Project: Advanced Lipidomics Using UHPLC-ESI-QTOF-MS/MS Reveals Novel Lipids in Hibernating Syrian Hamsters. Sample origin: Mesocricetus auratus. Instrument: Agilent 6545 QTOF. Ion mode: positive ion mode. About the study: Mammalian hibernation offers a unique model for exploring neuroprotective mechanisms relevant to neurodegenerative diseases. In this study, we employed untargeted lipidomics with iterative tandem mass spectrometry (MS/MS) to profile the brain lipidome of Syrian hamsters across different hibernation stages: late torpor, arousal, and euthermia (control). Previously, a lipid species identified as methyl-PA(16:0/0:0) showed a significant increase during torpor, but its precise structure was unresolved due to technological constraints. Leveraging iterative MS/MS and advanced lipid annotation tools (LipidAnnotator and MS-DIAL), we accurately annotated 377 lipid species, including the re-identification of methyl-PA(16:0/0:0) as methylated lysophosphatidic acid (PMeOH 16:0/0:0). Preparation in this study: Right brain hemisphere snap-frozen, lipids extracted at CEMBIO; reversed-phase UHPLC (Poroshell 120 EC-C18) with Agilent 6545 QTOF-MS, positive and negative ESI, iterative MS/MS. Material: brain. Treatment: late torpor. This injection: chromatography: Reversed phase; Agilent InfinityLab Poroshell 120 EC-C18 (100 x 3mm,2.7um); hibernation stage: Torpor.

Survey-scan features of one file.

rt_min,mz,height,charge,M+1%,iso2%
0.64,452.394,8.5e2,-,-,-
0.65,430.388,8.6e2,-,-,-
0.67,443.304,2.4e3,-,-,-
0.67,429.289,2.4e3,-,-,-
0.67,409.320,2.2e3,-,-,-
0.67,423.337,1.9e3,-,-,-
0.69,343.054,4.1e3,-,-,-
0.69,263.088,3.5e3,-,-,-
0.70,290.124,6.2e3,-,-,-
0.70,158.045,5.6e3,-,-,-
0.70,414.152,3.8e3,-,-,-
0.70,241.081,3.2e3,-,-,-
0.70,351.139,3.2e3,-,-,-
0.70,174.077,2.4e3,-,-,-
0.70,100.076,1.9e3,-,-,-
0.72,247.133,5.5e3,-,-,-
0.72,182.081,5.3e3,-,-,-
0.72,274.165,4.9e3,-,-,-
0.72,318.155,4.8e3,-,-,-
0.72,202.108,4.6e3,-,-,-
0.72,287.124,4.5e3,-,-,-
0.72,261.110,4.5e3,-,-,-
0.72,319.152,3.7e3,-,-,-
0.72,387.177,3.4e3,-,-,-
0.72,389.194,3.0e3,-,-,-
0.72,407.202,2.9e3,-,-,-
0.72,421.185,2.8e3,-,-,-
0.72,152.071,2.6e3,-,-,-
0.72,101.071,2.4e3,-,-,-
0.72,128.071,2.3e3,-,-,-
0.72,440.198,2.3e3,-,-,-
0.72,247.094,2.2e3,-,-,-
0.75,371.109,6.1e3,-,-,-
0.75,169.059,3.7e3,-,-,-
0.75,140.069,3.6e3,-,-,-
0.75,104.993,3.5e3,-,-,-
0.75,172.031,2.3e3,-,-,-
0.75,371.228,1.7e3,-,-,-
0.75,101.060,1.2e3,-,-,-
0.77,277.105,4.5e3,-,-,-
0.77,201.934,4.4e3,-,-,-
0.77,231.939,3.9e3,-,-,-
0.77,152.022,3.7e3,-,-,-
0.77,108.946,3.2e3,-,-,-
0.77,215.965,3.0e3,-,-,-
0.77,367.158,2.5e3,-,-,-
0.77,327.202,2.5e3,-,-,-
0.77,556.443,2.5e3,-,-,-
0.77,300.202,2.0e3,-,-,-
0.77,193.983,1.6e3,-,-,-
0.77,112.051,1.2e3,-,-,-
0.77,133.104,1.1e3,-,-,-
0.77,166.053,8.5e2,-,-,-
0.79,289.070,5.1e3,-,-,-
0.79,251.114,4.8e3,-,-,-
0.79,247.913,1.3e3,-,-,-
0.79,209.956,1.1e3,-,-,-
0.79,202.144,1.1e3,-,-,-
0.80,173.092,4.6e3,-,-,-
0.80,176.876,2.1e3,-,-,-
0.80,337.105,1.9e3,-,-,-
0.80,298.993,1.7e3,-,-,-
0.80,231.135,1.6e3,-,-,-
0.80,238.144,1.4e3,-,-,-
0.80,353.101,1.3e3,-,-,-
0.80,479.168,1.1e3,-,-,-
0.80,477.152,1.1e3,-,-,-
0.80,336.949,9.8e2,-,-,-
0.80,175.001,8.1e2,-,-,-
0.82,329.101,6.3e3,-,-,-
0.82,349.199,6.0e3,1,35,-
0.82,250.144,6.0e3,-,-,-
0.82,242.150,4.5e3,-,-,-
0.82,166.086,3.7e3,-,-,-
0.82,258.206,3.1e3,-,-,-
0.82,242.175,3.1e3,-,-,-
0.82,143.107,2.7e3,-,-,-
0.82,445.162,2.5e3,-,-,-
0.82,463.172,2.2e3,-,-,-
0.82,365.195,2.2e3,-,-,-
0.82,198.149,2.0e3,-,-,-
0.82,443.147,1.8e3,-,-,-
0.82,461.157,1.8e3,-,-,-
0.82,103.055,1.7e3,-,-,-
0.82,296.185,1.5e3,-,-,-
0.82,160.902,1.5e3,-,-,-
0.82,335.182,1.4e3,-,-,-
0.82,335.090,1.2e3,-,-,-
0.82,107.050,1.1e3,-,-,-
0.82,325.107,1.1e3,-,-,-
0.82,568.288,1.1e3,-,-,-
0.82,113.060,8.0e2,-,-,-
0.84,309.156,4.9e3,-,-,-
0.84,213.123,4.5e3,-,-,-
0.84,367.209,4.2e3,-,-,-
0.84,423.178,3.9e3,1,25,-
0.84,347.114,3.8e3,-,-,-
0.84,405.168,3.5e3,-,-,-
0.84,241.106,3.5e3,-,-,-
0.84,230.175,3.3e3,-,-,-
